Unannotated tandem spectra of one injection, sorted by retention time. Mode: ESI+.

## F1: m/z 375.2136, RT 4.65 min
#Peak m/z	Relative intensity
137.0528	8
137.0924	11
145.0643	8
158.9613	8
163.0755	9
242.1345	8
255.1390	10
258.0531	9
265.1772	8
278.1309	8
281.9044	11
288.2018	8
288.9232	9
298.9229	8
308.9122	8
312.9518	9
314.8984	9
315.9058	9
320.1331	9
326.0073	11
330.0085	9
332.1815	8
333.8959	9
334.1106	11
336.1656	8
346.9652	10
373.1965	17
375.2145	100

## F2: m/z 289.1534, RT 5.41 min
#Peak m/z	Relative intensity
108.0502	7
140.1034	6
141.0686	6
144.1084	8
146.1008	6
158.1194	7
159.0794	6
159.1188	7
163.1137	6
177.0260	7
180.9857	6
209.0344	5
210.9842	7
220.9342	5
233.0895	9
235.9708	7
257.0439	5
266.9987	6
268.0307	6
273.2113	5
287.1582	8
287.2060	5
287.3143	7
289.1526	100

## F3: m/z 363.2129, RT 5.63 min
#Peak m/z	Relative intensity
86.0114	5
135.0537	6
150.1018	6
152.9561	6
153.0496	5
193.1190	6
216.1875	6
217.1807	5
226.9496	8
239.8753	5
247.2086	5
248.1358	5
249.2689	6
253.0193	5
253.1142	5
265.1443	5
295.1867	6
300.2001	5
311.8677	5
316.8930	7
332.8959	5
338.9035	10
347.2581	7
347.2909	7
360.2275	5
361.1953	5
361.2330	28
363.2133	100

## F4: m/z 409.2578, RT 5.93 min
#Peak m/z	Relative intensity
177.0892	3
212.0751	3
221.1202	4
230.9223	4
235.1487	5
238.0725	3
240.9803	3
279.1553	12
280.1635	5
281.1732	11
292.8968	3
307.2298	5
319.1471	3
327.2407	3
327.8783	3
328.9135	3
331.2205	3
332.8635	3
350.8797	3
351.9879	3
364.8441	3
370.8794	5
371.1789	3
375.2080	3
382.8766	3
388.8960	3
398.3669	4
409.2554	100

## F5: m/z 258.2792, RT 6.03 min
#Peak m/z	Relative intensity
99.0830	8
111.0833	7
125.0971	9
127.1512	7
149.1256	6
151.0715	6
158.9611	6
165.1610	6
178.9924	6
179.1159	8
187.1718	7
189.1610	8
197.0248	6
200.9273	6
207.1763	7
214.9199	7
216.9304	6
219.0975	7
220.9101	6
223.1344	6
228.0580	7
234.9394	7
236.9447	10
239.1793	6
241.1410	6
256.2613	12
256.2966	10
258.2768	100

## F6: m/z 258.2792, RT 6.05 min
#Peak m/z	Relative intensity
107.0899	9
109.1012	6
130.0808	7
131.1044	6
135.0512	6
141.0516	6
142.0272	6
148.1111	6
172.9314	6
176.9803	5
179.1022	6
189.1536	6
200.9325	7
203.1136	7
203.9403	5
208.1769	10
214.9131	6
215.1057	6
215.9326	7
217.9231	7
232.9498	6
234.9445	6
236.9931	6
241.1776	7
252.9303	5
256.2595	12
256.2919	14
258.2764	100

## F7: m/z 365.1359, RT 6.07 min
#Peak m/z	Relative intensity
107.0820	8
117.9971	6
121.0981	7
135.1184	6
158.0417	8
158.9616	14
172.0693	8
201.1392	7
206.8845	7
211.0940	10
238.8904	6
242.9497	7
261.1509	8
265.9167	7
299.1958	7
307.2189	12
321.7805	7
327.9220	8
327.9833	9
328.3078	9
339.9716	6
350.2615	6
358.9116	7
363.1520	6
363.1829	15
363.2124	18
363.2536	13
365.1363	100

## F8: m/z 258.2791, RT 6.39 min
#Peak m/z	Relative intensity
111.0790	6
125.9890	7
144.0889	7
148.1161	7
159.0689	7
161.1467	7
163.1438	6
170.1060	7
170.1683	7
173.0179	6
180.9879	6
182.9641	6
189.1538	6
193.0664	8
211.1745	7
220.0912	7
223.0599	9
227.0070	7
235.9397	8
236.9478	9
243.9243	7
245.0914	6
247.1085	9
254.1063	8
254.9923	6
256.2624	11
256.3007	50
258.2786	100

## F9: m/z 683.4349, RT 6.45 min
#Peak m/z	Relative intensity
200.0991	6
214.1036	6
215.0891	6
220.9401	6
293.8997	7
301.1503	6
307.2254	6
361.1854	5
367.2362	6
371.1830	6
385.2220	6
403.2250	6
410.7859	6
432.8791	6
496.1145	6
561.9454	6
592.7898	7
595.7981	8
603.3375	7
605.7648	7
619.7719	6
678.7902	6
683.4308	100

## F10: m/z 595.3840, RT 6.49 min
#Peak m/z	Relative intensity
200.1184	6
244.1267	7
255.9851	7
261.1057	6
283.2291	9
288.9292	6
301.1533	7
307.2421	7
313.1840	6
315.2055	6
316.1922	12
317.2070	12
318.1150	6
318.2340	6
322.2977	5
341.2091	10
384.2215	7
399.1977	6
417.9320	6
453.0382	6
462.8499	7
465.2186	7
507.3080	8
517.8025	7
526.8089	6
537.3915	6
549.9961	7
595.3781	100

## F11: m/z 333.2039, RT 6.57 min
#Peak m/z	Relative intensity
91.0526	7
150.0949	8
178.9778	7
191.1022	13
192.1091	7
202.1597	7
207.1281	8
208.1060	8
231.1314	10
232.1426	22
233.1178	6
233.1436	8
245.1498	15
246.1152	7
247.1348	6
249.1396	10
271.8896	9
273.1455	100
274.1541	14
279.0713	6
287.1574	13
303.1605	6
310.1230	6
315.1916	8
327.1694	6
331.1879	17
331.2815	11
333.2000	82

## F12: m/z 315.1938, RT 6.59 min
#Peak m/z	Relative intensity
135.0538	3
163.1160	3
175.1084	3
183.1231	3
191.0806	3
227.0612	3
230.9043	3
231.2098	3
232.0125	2
244.9577	2
247.1619	3
248.7823	3
255.1451	3
258.2863	3
273.1772	4
274.0497	3
277.9083	3
290.8804	2
296.3268	2
299.2025	3
308.9469	3
313.1504	6
313.1826	7
313.2118	4
315.1917	100

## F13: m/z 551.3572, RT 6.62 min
#Peak m/z	Relative intensity
156.0685	2
176.0367	3
181.0631	2
209.1345	3
215.0828	3
226.9562	2
243.0767	3
263.1260	3
284.1711	3
287.1516	3
288.1372	3
330.2505	2
335.1369	3
335.2973	2
350.1866	3
386.1120	3
388.8074	2
408.0064	3
417.1673	3
424.7547	2
431.8684	3
433.8354	3
438.8160	3
465.2462	4
486.8681	3
492.8296	3
499.7599	3
551.3544	100

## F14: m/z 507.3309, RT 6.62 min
#Peak m/z	Relative intensity
52.0679	9
160.9195	8
215.0857	6
226.9502	6
245.1135	8
285.8680	7
306.8688	7
310.8354	7
320.1934	6
369.8568	6
381.1805	7
392.8484	6
394.1593	6
397.1047	6
421.2119	11
438.8619	7
454.2213	6
464.8408	8
486.9573	6
505.2344	6
507.3284	100

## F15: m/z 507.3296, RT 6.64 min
#Peak m/z	Relative intensity
155.0621	4
156.0768	5
171.0600	4
215.0827	4
233.1173	4
262.1454	4
333.2048	4
336.8625	5
341.7018	5
362.8584	6
369.8872	5
377.8187	4
381.1886	3
384.0925	4
394.8272	5
409.8456	4
421.2183	7
422.2226	4
426.8450	6
432.1579	4
437.1414	4
442.8276	4
449.2759	4
457.8169	5
481.4781	4
487.2603	5
507.3271	100

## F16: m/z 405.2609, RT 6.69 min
#Peak m/z	Relative intensity
195.0960	6
263.1224	7
293.2098	7
294.1956	6
310.9051	7
364.1786	7
385.2358	7
402.2610	6
402.7555	8
403.2389	14
403.2658	14
405.2610	100

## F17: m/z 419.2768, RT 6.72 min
#Peak m/z	Relative intensity
95.0864	6
135.0422	6
149.0212	7
155.0681	6
167.0653	6
171.0602	6
193.0841	5
195.1741	5
227.9498	5
251.1645	6
273.1015	5
275.1215	6
300.1585	5
305.1777	5
307.1847	27
307.2126	8
308.1918	8
309.2017	7
313.2861	5
315.1913	9
348.8768	5
355.2029	5
370.8297	5
370.8795	5
405.2606	8
408.8632	6
417.1796	5
419.2763	100

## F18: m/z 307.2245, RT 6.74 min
#Peak m/z	Relative intensity
122.0130	3
123.1170	3
134.9728	3
149.0965	5
168.9994	3
183.0638	3
217.1544	3
221.1202	3
222.9441	4
228.1541	3
245.0978	4
249.9420	3
250.2316	4
260.9062	4
260.9641	3
263.1647	3
274.1880	4
283.2156	3
284.1844	3
289.1449	3
301.0772	4
305.1382	7
305.1745	7
305.2472	4
307.2226	100

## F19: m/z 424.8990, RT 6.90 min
#Peak m/z	Relative intensity
109.0267	7
110.0370	6
139.0686	7
167.0825	9
178.9802	7
180.1110	9
193.1285	6
207.0934	8
232.9260	7
264.9308	9
265.1752	7
278.8581	7
279.1526	8
280.1659	6
281.1669	7
298.8677	7
307.1834	16
308.1918	22
309.1996	21
310.2081	8
323.2602	7
368.2014	7
377.8770	8
381.2583	7
386.1999	10
411.1686	8
423.2221	7
423.2731	100

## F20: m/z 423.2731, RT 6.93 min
#Peak m/z	Relative intensity
104.1004	1
110.0316	2
137.0521	1
165.0861	2
179.1066	1
183.8946	1
193.1150	2
214.9286	1
221.1535	1
222.1608	2
235.1655	1
251.2439	1
279.1538	4
280.1626	4
281.1740	4
288.9240	2
307.1879	30
308.1950	30
309.2017	24
310.2066	4
311.2008	1
342.8478	1
347.0212	1
363.2158	1
366.3253	1
388.1022	1
391.0406	1
423.2724	100

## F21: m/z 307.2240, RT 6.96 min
#Peak m/z	Relative intensity
70.0471	3
75.9259	3
101.0059	4
122.9843	4
137.0990	3
145.1035	4
157.0993	3
177.1631	3
179.0650	3
197.0277	3
213.1602	4
214.0358	3
231.2094	3
232.1518	3
233.1891	3
233.8955	3
242.9024	3
246.1361	3
249.9195	2
251.1703	3
261.2305	3
263.9203	3
277.1683	3
293.2199	3
305.1065	3
305.1687	5
305.2058	5
307.2227	100

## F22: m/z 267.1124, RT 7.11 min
#Peak m/z	Relative intensity
95.0826	14
121.0324	12
121.1036	15
135.0585	15
135.1142	14
136.1177	14
137.1320	17
158.0692	15
173.1308	13
180.0603	15
185.1299	18
205.1560	17
206.1179	13
210.9002	14
211.1347	13
221.1500	13
224.0930	17
225.0743	14
228.1153	17
234.8773	12
236.1350	19
242.8730	14
244.1362	14
246.9400	13
247.1214	12
255.0849	12
265.1407	26
267.1119	100

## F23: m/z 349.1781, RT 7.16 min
#Peak m/z	Relative intensity
127.1514	5
153.0868	5
171.0759	5
172.0379	4
175.1138	4
177.0815	4
211.1113	5
233.1358	5
235.1283	5
247.2060	4
260.1548	4
261.1483	17
274.1962	7
277.2208	4
289.2231	5
291.9680	5
292.1686	5
293.1356	4
303.9127	4
304.1556	4
305.2095	17
306.2146	4
307.0505	4
315.1952	5
329.2144	4
330.2255	5
333.2343	4
349.1766	100

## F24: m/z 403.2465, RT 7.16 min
#Peak m/z	Relative intensity
167.0723	8
201.0848	7
214.9984	7
259.1180	7
264.9471	8
278.1774	6
279.1941	6
284.8831	7
287.1519	7
313.1913	6
319.2292	6
335.2175	7
342.2470	7
347.2199	8
357.1959	5
361.2532	8
375.1815	6
379.8104	6
387.2435	5
388.2595	6
395.8765	6
401.1615	6
401.2408	6
403.2444	100

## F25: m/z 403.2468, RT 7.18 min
#Peak m/z	Relative intensity
164.0762	2
175.1510	2
192.0397	2
203.1458	2
231.1409	2
249.1127	2
249.1536	2
252.1629	2
283.2533	2
292.2066	2
303.7328	3
307.1382	2
307.2289	2
318.9667	2
319.1813	4
323.2108	4
323.2502	2
327.3533	2
329.1961	2
347.1883	2
359.9801	2
360.2596	3
367.9769	2
381.1893	3
386.1483	2
387.1189	2
401.2177	4
403.2451	100

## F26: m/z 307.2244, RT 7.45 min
#Peak m/z	Relative intensity
71.0670	6
107.0878	10
109.1034	10
111.1146	5
120.0858	6
121.0975	8
122.1017	11
123.1146	6
135.0050	6
135.1136	12
147.1158	10
149.0895	6
149.1318	9
151.1115	6
159.1115	6
175.1440	10
177.1234	6
223.1688	6
231.2155	6
241.1950	7
259.1986	12
259.2193	10
280.0154	6
286.0493	7
305.1743	11
305.2109	14
305.2468	37
307.2222	100

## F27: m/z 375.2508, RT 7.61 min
#Peak m/z	Relative intensity
135.0771	4
171.0213	5
182.1040	4
193.1194	4
209.0833	4
231.0679	4
244.1425	4
265.1514	5
274.2477	5
275.1782	5
276.1297	9
285.1083	5
285.1524	5
289.1835	4
290.1683	5
291.1323	4
292.1381	6
293.2130	14
294.2101	7
295.1988	5
298.1802	5
301.0811	4
324.1987	5
329.1487	4
331.1594	8
357.9583	5
373.2365	6
375.2483	100

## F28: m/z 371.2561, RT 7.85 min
#Peak m/z	Relative intensity
146.9727	6
155.0036	6
176.9916	5
206.0805	6
210.1087	5
268.0367	6
271.1577	5
274.1748	5
285.1684	6
293.2078	17
294.2043	13
307.2176	5
322.0694	5
337.1220	7
339.2229	7
351.2302	5
369.2360	24
369.2635	10
369.3030	5
371.2538	100

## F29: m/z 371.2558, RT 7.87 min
#Peak m/z	Relative intensity
128.9489	2
144.9795	2
150.1022	2
158.9590	2
186.1308	3
193.0781	2
196.0236	3
197.0197	2
205.0797	2
273.1764	3
290.1347	2
291.0236	3
293.2054	9
294.2070	6
324.3603	2
327.2307	2
330.1753	2
356.2473	2
369.1915	3
369.2432	18
369.2863	2
371.2547	100

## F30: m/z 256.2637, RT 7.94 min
#Peak m/z	Relative intensity
58.0879	2
107.0818	1
111.1127	1
115.0514	2
116.1063	1
117.0885	1
119.0870	1
134.9428	2
135.0838	2
145.1014	2
170.0041	2
172.1735	2
178.9908	2
186.1847	2
189.1659	2
195.7975	2
210.1030	2
213.9233	2
214.9223	2
219.1800	2
221.9289	2
222.8877	2
222.9679	1
227.1262	2
234.8954	1
241.1476	2
253.0511	2
256.2626	100

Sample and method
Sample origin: Cyanobacteria
Instrument: maXis
Preparation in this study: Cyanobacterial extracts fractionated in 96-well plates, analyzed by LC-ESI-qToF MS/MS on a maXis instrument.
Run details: method: LC-ESI-qToF MS/MS, maXis
Study: Cyanobacteria
